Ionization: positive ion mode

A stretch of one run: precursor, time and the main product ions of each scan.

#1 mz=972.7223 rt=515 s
mass  intensity
972.720  344
970.714  40
970.658  74
970.281  24
969.649  93
969.140  40
968.648  41
917.588  28
916.905  40
804.887  27
777.495  63
751.496  23
307.257  24
271.226  40
228.201  84
227.201  1000
163.111  26
89.058  23

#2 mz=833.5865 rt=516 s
mass  intensity
832.028  189
831.582  241
831.016  140
830.534  339
830.197  243
830.034  189
829.858  705
829.608  111
829.525  1000
829.192  157
311.296  206
309.276  484
273.190  172
233.177  186
215.142  204
186.124  135
175.134  415
117.091  260

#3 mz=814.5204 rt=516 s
mass  intensity
814.514  1000
812.875  131
812.532  450
812.032  140
811.593  305
811.519  274
810.499  148
755.840  109
714.429  123
707.092  112
483.364  96
310.283  203
309.280  485
309.246  98
283.266  184
199.135  159
184.071  113
89.059  151

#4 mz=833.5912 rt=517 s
mass  intensity
832.041  215
831.583  266
831.522  144
830.525  258
830.197  539
829.868  445
829.585  266
829.526  1000
785.167  215
310.283  311
309.276  518
273.186  236
244.163  274
233.173  293
215.139  368
186.126  360
175.133  179
117.090  917

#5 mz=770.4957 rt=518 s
mass  intensity
770.494  1000
768.847  89
768.570  88
768.507  265
768.000  225
767.556  197
767.505  248
671.079  61
670.402  125
670.070  121
663.425  88
569.312  59
311.290  176
309.276  409
221.140  139
133.085  73
121.099  74
89.058  58

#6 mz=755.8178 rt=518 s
mass  intensity
755.818  1000
754.002  91
753.591  68
753.489  176
752.999  125
752.534  69
751.964  87
656.063  127
655.734  174
648.398  100
648.069  72
310.282  131
309.276  395
283.262  194
265.253  96
177.111  94
133.082  86
109.102  74

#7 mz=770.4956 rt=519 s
mass  intensity
770.490  1000
768.834  71
768.503  206
768.008  116
767.565  132
767.504  171
766.998  89
670.402  50
670.069  115
670.032  48
662.739  71
437.234  61
310.283  65
309.280  293
283.263  58
177.111  70
117.088  74
89.062  51

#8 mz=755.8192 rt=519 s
mass  intensity
755.816  1000
754.162  92
754.002  152
753.828  86
753.503  294
752.991  91
752.479  126
656.076  89
655.725  100
648.407  107
310.283  116
309.280  527
284.268  107
283.266  139
265.256  153
247.243  85
177.107  107
89.061  80

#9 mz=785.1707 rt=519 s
mass  intensity
785.167  1000
783.544  149
783.003  76
782.536  124
782.020  174
781.505  207
781.004  60
770.496  52
726.462  62
713.387  68
685.084  72
677.756  129
310.282  73
309.280  412
283.266  119
247.243  58
175.131  57
101.059  101

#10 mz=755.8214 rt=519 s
mass  intensity
755.813  1000
753.998  78
753.527  183
753.002  165
752.486  113
751.964  65
655.399  136
648.408  81
501.296  63
311.293  140
310.283  107
309.278  296
283.260  69
255.230  65
135.115  110
133.085  152
117.094  73
99.082  73

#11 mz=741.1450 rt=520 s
mass  intensity
741.141  1000
739.539  148
739.482  78
738.507  82
737.987  112
737.492  186
641.387  74
641.049  95
640.721  132
633.730  108
633.389  78
310.281  88
309.280  463
283.258  73
271.166  86
265.260  97
133.088  141
87.042  81

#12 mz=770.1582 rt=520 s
mass  intensity
770.158  1000
768.508  382
768.453  124
768.003  120
767.503  369
767.001  122
766.485  74
711.455  94
670.066  112
663.410  122
662.738  81
353.309  71
309.280  588
283.258  130
221.134  84
175.133  87
133.086  99
89.056  84

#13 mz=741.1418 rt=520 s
mass  intensity
741.141  1000
739.486  214
739.005  63
738.507  104
737.978  144
737.495  67
641.383  65
641.055  76
640.716  95
323.254  72
310.281  142
309.279  494
283.267  142
265.250  100
177.111  75
121.101  79
117.088  98
89.059  133

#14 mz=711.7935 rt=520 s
mass  intensity
711.789  1000
710.023  60
709.974  173
709.459  212
708.951  83
708.447  82
612.036  136
611.349  103
604.053  68
411.366  56
311.295  76
310.286  164
309.279  262
307.262  72
283.262  77
243.207  91
227.128  101
87.043  71

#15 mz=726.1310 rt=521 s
mass  intensity
726.132  1000
724.474  282
723.966  158
723.470  259
722.963  141
722.472  139
627.033  61
626.041  176
619.049  94
618.715  169
419.246  52
311.298  69
310.286  141
309.276  286
283.262  190
177.113  98
133.087  50
119.084  49

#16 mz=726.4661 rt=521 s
mass  intensity
726.467  1000
724.816  68
724.486  241
723.990  129
723.523  106
723.473  218
722.969  89
627.378  75
626.039  147
351.015  69
310.291  110
309.280  733
283.262  132
265.249  83
227.127  109
221.140  80
125.098  65
89.060  180

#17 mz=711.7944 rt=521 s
mass  intensity
711.790  1000
709.968  51
709.541  76
709.464  117
708.467  127
611.700  77
611.368  111
604.380  54
604.044  139
331.175  49
323.262  51
310.286  52
309.279  350
307.259  50
283.262  87
133.081  54
97.063  53
89.058  66

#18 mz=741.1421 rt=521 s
mass  intensity
741.138  1000
739.561  66
739.495  186
739.170  68
739.002  60
738.446  62
737.501  131
736.980  82
641.372  52
641.065  54
640.712  107
633.728  100
633.399  106
631.446  62
310.287  80
309.278  399
283.263  114
133.092  97

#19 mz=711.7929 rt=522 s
mass  intensity
711.790  1000
709.477  188
708.970  172
708.472  96
611.355  140
605.063  63
427.368  66
311.302  81
310.298  81
309.277  347
304.169  69
283.264  130
195.123  85
177.110  67
149.131  76
133.090  59
115.077  60
89.059  172

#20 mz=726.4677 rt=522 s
mass  intensity
726.462  1000
724.809  134
724.480  335
723.974  146
723.475  168
723.389  61
722.977  77
619.375  82
619.066  80
544.398  65
311.295  72
310.284  62
309.278  331
283.259  85
227.126  65
195.121  64
177.116  79
133.088  95

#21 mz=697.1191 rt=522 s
mass  intensity
697.117  1000
695.583  168
695.520  145
695.458  172
694.954  99
694.466  248
693.983  104
693.463  190
597.025  117
589.358  153
393.211  69
374.323  68
310.282  139
309.281  482
283.263  221
139.116  64
133.083  73
89.060  187

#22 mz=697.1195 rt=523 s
mass  intensity
697.115  1000
695.462  171
694.553  94
694.466  124
693.941  71
693.460  102
596.704  70
589.370  94
569.314  59
311.295  61
310.278  48
309.280  290
283.265  95
267.152  49
177.108  50
147.115  52
117.090  65
89.060  108

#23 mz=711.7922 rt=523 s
mass  intensity
711.791  1000
709.971  106
709.538  111
709.497  105
709.443  106
708.972  91
708.500  122
708.456  150
669.374  101
611.365  140
604.704  88
310.278  100
309.280  475
283.262  91
281.253  133
239.154  106
233.173  90
89.061  88

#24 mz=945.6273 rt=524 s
mass  intensity
945.624  1000
944.085  50
943.639  164
943.136  74
942.636  60
941.673  92
941.612  47
796.513  47
796.020  107
795.522  94
785.490  42
784.499  44
729.457  34
310.271  42
309.275  373
283.265  50
177.109  36
133.086  107

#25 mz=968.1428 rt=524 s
mass  intensity
968.136  1000
966.611  54
966.163  91
965.701  66
965.651  151
965.142  76
964.670  49
964.117  35
963.630  34
819.022  72
818.005  133
817.502  192
784.528  36
311.291  36
310.289  31
309.279  397
177.111  34
133.082  72

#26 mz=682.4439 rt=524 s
mass  intensity
682.441  1000
680.789  129
680.458  606
679.956  192
679.510  199
679.447  515
679.154  119
678.948  177
582.353  139
525.381  109
428.388  121
423.257  99
412.351  136
311.290  126
309.281  586
283.265  129
265.252  126
89.059  106

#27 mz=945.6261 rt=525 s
mass  intensity
945.623  1000
943.640  171
943.141  108
942.644  59
942.117  49
941.630  53
864.566  48
857.554  50
796.526  69
795.991  111
795.509  139
310.276  76
309.277  338
177.110  46
175.096  66
133.087  107
89.058  65
87.044  94

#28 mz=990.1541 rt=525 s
mass  intensity
990.151  1000
988.174  56
987.670  174
987.167  131
986.685  74
986.133  43
902.613  58
902.104  90
841.035  46
840.522  100
840.027  117
839.516  159
807.010  72
310.280  81
309.277  341
299.259  38
283.266  38
265.247  38

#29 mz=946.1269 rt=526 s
mass  intensity
946.121  1000
944.566  55
944.211  43
944.128  76
943.648  194
943.152  129
943.087  50
942.639  58
942.105  44
796.530  68
795.993  259
795.501  194
762.975  46
762.506  45
310.284  86
309.278  403
283.264  50
89.060  43

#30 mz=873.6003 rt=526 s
mass  intensity
873.598  1000
871.624  158
871.574  128
871.131  120
871.074  72
870.680  64
870.576  131
870.070  293
869.668  103
869.568  271
862.632  30
797.575  27
792.032  27
787.533  33
311.295  43
309.280  113
244.160  28
117.091  30

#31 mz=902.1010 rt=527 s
mass  intensity
902.098  1000
900.573  251
900.115  243
899.689  67
899.618  219
899.574  185
898.572  86
898.067  84
897.614  74
752.495  72
751.970  123
751.497  181
718.460  72
310.282  144
309.279  411
283.255  63
133.085  101
127.076  65

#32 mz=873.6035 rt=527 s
mass  intensity
873.606  1000
872.067  67
871.607  162
871.098  76
871.052  35
870.642  50
870.579  102
870.073  202
869.573  235
719.443  36
712.477  29
389.255  30
311.298  33
310.277  24
309.278  100
283.260  25
173.107  25
117.089  34

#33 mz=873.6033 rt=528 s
mass  intensity
873.602  1000
872.097  45
871.613  156
871.118  60
870.572  150
870.064  227
869.682  20
869.567  171
792.044  17
790.521  31
758.483  19
311.292  20
309.278  72
199.141  19
175.134  22
175.118  18
153.096  17
89.060  21

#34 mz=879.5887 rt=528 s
mass  intensity
879.586  1000
878.072  214
877.604  139
877.556  200
877.109  243
876.559  205
876.095  170
875.607  290
875.565  251
875.098  129
730.472  90
729.956  149
729.474  134
323.260  98
310.283  98
309.281  333
283.266  107
133.086  107

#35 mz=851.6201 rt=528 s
mass  intensity
849.570  241
849.048  210
848.651  85
848.567  868
848.056  1000
847.560  760
309.277  262
291.213  192
283.265  113
262.196  172
233.174  423
204.154  160
175.133  725
137.106  204
117.090  589
101.095  136
99.081  108
87.043  82

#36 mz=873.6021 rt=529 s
mass  intensity
873.603  1000
872.074  25
871.617  105
871.493  17
871.129  69
870.648  23
870.575  107
870.250  17
870.155  21
870.072  206
869.574  159
790.515  19
323.261  17
311.297  22
309.279  63
307.265  27
302.209  26
273.187  15

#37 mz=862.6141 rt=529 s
mass  intensity
860.544  580
860.063  365
859.624  449
859.575  773
859.070  559
858.559  471
781.508  504
310.283  403
309.280  803
302.209  349
273.188  752
244.164  328
233.175  718
215.145  987
186.124  861
175.133  903
117.091  1000
89.059  382

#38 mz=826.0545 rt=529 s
mass  intensity
826.046  1000
824.541  237
824.022  118
823.632  88
823.563  261
823.491  74
823.066  117
822.536  163
822.045  190
310.281  165
309.277  678
307.266  117
283.262  116
279.231  77
265.158  77
207.132  88
117.090  130
101.059  436

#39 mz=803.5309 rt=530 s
mass  intensity
803.530  1000
802.030  124
801.564  397
801.059  108
800.604  104
800.529  201
800.044  346
799.607  83
799.543  419
799.035  80
788.572  53
762.010  59
311.298  59
310.284  129
309.280  500
307.260  114
263.239  89
133.096  51

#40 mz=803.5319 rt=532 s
mass  intensity
803.535  1000
802.022  74
801.540  219
801.053  67
800.986  50
800.567  64
800.531  82
800.494  47
800.040  155
799.540  254
799.020  42
745.488  39
640.547  54
310.283  60
309.279  220
307.261  135
133.085  47
99.079  38

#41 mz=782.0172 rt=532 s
mass  intensity
782.019  1000
780.509  307
780.012  95
779.602  82
779.525  158
779.042  105
779.004  54
778.618  49
778.517  82
778.028  128
731.135  62
608.061  50
411.360  61
341.020  47
323.254  113
309.279  284
308.267  48
307.259  123

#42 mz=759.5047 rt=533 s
mass  intensity
759.506  1000
757.986  131
757.523  272
757.028  86
756.526  74
756.462  55
756.015  161
755.513  185
740.013  63
719.466  44
715.490  47
702.122  74
554.358  43
503.297  47
323.255  41
309.276  324
307.265  189
245.224  52

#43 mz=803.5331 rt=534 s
mass  intensity
803.531  1000
802.032  58
801.999  64
801.741  46
801.562  62
801.506  63
801.075  34
800.531  143
800.030  97
799.553  78
311.299  42
309.279  186
308.268  35
307.264  68
291.270  46
265.257  37
135.119  38
111.118  43

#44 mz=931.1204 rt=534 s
mass  intensity
931.122  1000
929.149  53
928.635  215
928.150  111
927.656  84
926.657  60
926.599  52
848.052  63
847.562  56
847.076  54
782.498  48
781.493  131
780.985  279
780.481  197
311.286  48
310.284  45
309.280  224
177.110  65

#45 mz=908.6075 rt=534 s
mass  intensity
908.601  1000
906.624  176
906.127  154
905.630  66
905.577  39
905.123  47
904.678  44
904.651  48
825.543  68
824.534  53
759.516  47
759.478  45
758.973  254
758.478  196
725.472  52
311.296  41
310.279  81
309.278  300

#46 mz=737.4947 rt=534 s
mass  intensity
737.494  1000
735.988  58
735.533  115
735.484  120
734.978  55
734.480  85
733.988  72
686.777  52
324.272  53
323.255  80
310.293  51
309.280  385
308.267  73
307.264  186
283.257  75
262.253  159
93.071  69
89.060  50

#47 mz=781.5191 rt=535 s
mass  intensity
781.517  1000
779.593  82
779.542  149
779.505  138
779.057  103
779.006  43
778.541  81
778.039  79
777.994  45
777.582  42
777.518  112
772.511  42
693.956  53
323.258  75
321.236  44
311.294  57
309.274  197
307.264  109

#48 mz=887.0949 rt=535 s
mass  intensity
887.093  1000
885.119  108
884.610  163
884.112  186
883.614  39
883.552  42
804.533  30
804.033  35
803.521  62
803.026  46
802.526  34
737.469  42
736.956  157
736.457  149
725.466  30
309.278  197
177.112  28
89.059  29

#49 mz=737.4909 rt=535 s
mass  intensity
737.492  1000
735.982  26
735.485  91
735.004  36
734.504  35
734.457  34
733.710  30
724.583  45
717.998  70
487.293  25
437.310  32
367.363  25
310.279  45
309.279  178
307.266  72
283.270  32
262.258  38
133.087  47

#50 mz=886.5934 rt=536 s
mass  intensity
886.592  1000
884.614  195
884.115  142
883.641  50
883.578  43
883.073  22
882.571  34
803.535  29
803.011  25
802.529  29
737.463  59
736.958  129
736.457  228
725.464  26
703.950  20
310.281  26
309.279  130
117.090  21

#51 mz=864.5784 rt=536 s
mass  intensity
864.577  1000
862.597  148
862.095  137
861.626  26
861.555  20
860.555  15
782.017  22
781.512  47
715.449  46
714.949  92
714.447  202
703.968  16
703.444  23
310.286  33
309.277  155
283.268  15
133.084  27
117.090  15

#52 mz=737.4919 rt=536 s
mass  intensity
737.489  1000
735.981  59
735.502  174
735.006  105
734.481  45
733.974  42
733.705  88
717.515  42
562.523  46
411.359  71
323.257  58
310.282  55
309.278  252
307.264  148
217.100  44
133.083  45
121.102  44
89.060  59

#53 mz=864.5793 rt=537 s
mass  intensity
864.578  1000
862.602  206
862.103  204
861.581  24
861.078  15
860.598  15
845.582  15
782.021  22
781.514  21
715.446  54
714.947  77
714.447  130
703.959  22
703.454  25
681.941  27
311.300  24
310.283  42
309.278  137

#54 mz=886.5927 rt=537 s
mass  intensity
886.590  1000
884.616  181
884.110  106
883.706  49
883.617  126
883.574  89
882.624  70
882.555  58
802.531  55
799.029  48
737.485  102
736.954  291
736.464  289
323.257  45
310.285  62
309.280  344
244.167  40
185.118  51

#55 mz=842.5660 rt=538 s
mass  intensity
842.564  1000
840.591  188
840.088  154
839.602  23
839.576  21
839.063  20
759.508  30
693.437  35
692.934  91
692.431  100
682.444  23
681.944  23
681.438  27
311.292  20
310.282  21
309.276  120
232.125  13
101.060  13

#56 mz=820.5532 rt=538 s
mass  intensity
820.552  1000
818.573  81
818.066  92
817.559  33
816.536  21
737.485  15
671.922  18
671.421  31
670.923  82
670.418  136
659.936  29
659.426  14
310.282  50
309.280  128
221.136  14
177.112  14
133.086  22
89.061  13

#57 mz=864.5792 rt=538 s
mass  intensity
864.580  1000
862.609  114
862.096  128
861.646  31
860.566  30
782.027  34
781.507  46
781.025  41
780.505  34
715.452  37
714.946  119
714.444  209
703.451  38
681.443  34
311.293  33
310.283  43
309.279  141
283.268  28

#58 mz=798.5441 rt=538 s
mass  intensity
798.539  1000
796.563  104
796.056  77
795.577  38
795.532  45
794.572  26
794.522  24
715.486  41
649.417  37
648.912  79
648.401  151
638.422  26
637.912  47
637.415  39
310.286  40
309.278  292
133.084  79
123.117  20

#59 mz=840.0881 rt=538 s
mass  intensity
840.087  648
838.578  107
838.536  123
838.074  104
837.574  96
836.556  105
833.471  91
759.510  121
693.434  264
692.935  748
692.430  1000
682.462  103
681.441  109
659.429  88
311.286  93
310.277  152
309.279  644
265.248  129

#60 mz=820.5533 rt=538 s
mass  intensity
820.553  1000
818.576  140
818.075  130
817.579  30
817.533  11
738.489  13
737.998  10
737.491  15
671.924  11
671.420  22
670.922  51
670.422  114
660.428  24
659.932  24
659.429  42
310.279  27
309.279  143
283.269  22

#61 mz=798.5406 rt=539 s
mass  intensity
798.539  1000
796.757  9
796.563  75
796.061  85
795.578  18
795.533  12
649.909  10
649.405  12
648.910  36
648.406  96
638.417  14
637.916  24
637.415  48
310.283  47
309.278  115
283.259  10
133.084  14
89.059  20

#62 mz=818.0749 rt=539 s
mass  intensity
818.067  394
816.553  140
816.060  82
815.588  233
815.533  208
814.553  120
737.486  117
671.921  93
671.428  138
670.920  485
670.418  703
659.931  97
659.422  163
638.412  83
637.414  82
310.277  176
309.279  1000
89.060  105

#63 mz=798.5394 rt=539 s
mass  intensity
798.539  1000
796.566  120
796.061  100
795.582  12
794.507  9
715.480  10
649.410  14
648.905  52
648.405  85
638.413  11
637.919  25
637.415  50
615.899  11
310.283  24
309.278  112
283.261  12
133.085  14
89.059  11

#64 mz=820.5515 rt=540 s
mass  intensity
820.551  1000
818.574  132
818.071  128
817.581  47
817.066  32
817.021  22
736.483  30
671.419  33
670.925  37
670.421  143
659.925  47
659.430  27
637.915  30
323.257  21
310.285  45
309.279  127
177.114  32
144.078  33

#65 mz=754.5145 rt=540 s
mass  intensity
754.513  1000
752.532  55
752.034  76
751.563  17
751.529  13
605.385  15
604.882  43
604.380  85
594.400  28
593.886  21
593.384  72
311.286  16
310.284  24
309.279  144
188.104  10
133.086  10
97.099  10
89.058  10

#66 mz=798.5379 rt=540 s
mass  intensity
798.540  1000
796.566  93
796.055  67
795.575  42
795.047  25
715.478  19
648.905  29
648.406  117
638.419  16
637.922  36
637.421  44
615.919  19
615.403  43
311.290  21
310.283  41
309.279  126
283.262  23
89.060  16

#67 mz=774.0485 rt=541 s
mass  intensity
774.046  480
772.489  72
771.548  190
770.503  126
756.552  71
627.400  195
626.897  480
626.389  647
616.415  94
615.906  151
615.397  229
593.391  98
310.283  215
309.279  1000
177.114  82
149.132  70
133.084  135
89.060  92

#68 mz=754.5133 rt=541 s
mass  intensity
754.512  1000
752.985  9
752.534  56
752.036  56
751.505  10
605.382  21
604.883  47
604.375  60
594.387  8
593.889  49
593.388  64
571.872  7
311.290  7
310.282  33
309.279  94
283.265  19
177.112  8
133.087  14

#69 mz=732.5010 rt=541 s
mass  intensity
732.500  1000
730.981  11
730.524  33
730.485  18
730.022  40
729.560  11
583.880  17
582.872  31
582.370  102
572.375  21
571.878  34
571.374  39
323.262  19
310.280  34
309.277  177
283.259  27
265.254  26
133.086  21

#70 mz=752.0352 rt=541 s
mass  intensity
752.034  583
749.533  105
748.501  105
604.885  635
604.380  1000
594.893  121
594.387  221
593.893  346
593.393  457
571.371  167
458.376  102
310.281  256
309.279  952
265.253  125
248.246  95
227.208  95
177.110  105
113.092  92

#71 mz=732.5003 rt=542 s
mass  intensity
732.500  1000
730.527  41
730.020  44
729.525  10
729.462  11
583.367  13
582.873  15
582.366  61
572.376  25
571.879  43
571.374  65
310.284  28
309.279  112
283.271  8
265.255  9
188.104  7
177.114  6
133.085  8

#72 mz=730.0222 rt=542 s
mass  intensity
730.018  310
728.508  103
727.559  92
727.508  200
726.507  84
583.366  89
582.870  618
582.364  914
572.379  323
571.880  246
571.378  629
549.368  80
310.283  279
309.279  1000
283.263  116
177.114  108
117.090  100
89.060  92

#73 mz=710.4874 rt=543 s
mass  intensity
710.486  1000
708.505  22
708.006  23
707.553  7
561.361  27
560.851  36
560.353  86
550.396  7
550.368  8
549.862  47
549.366  89
310.286  28
309.281  102
283.260  13
265.252  11
221.136  8
163.147  12
133.084  12

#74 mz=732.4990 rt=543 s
mass  intensity
732.500  1000
730.526  42
730.480  28
730.022  49
729.530  12
729.001  23
583.368  29
582.862  54
582.364  87
572.373  23
571.875  52
571.377  55
310.283  36
309.280  149
283.266  13
265.254  12
133.085  22
97.102  13
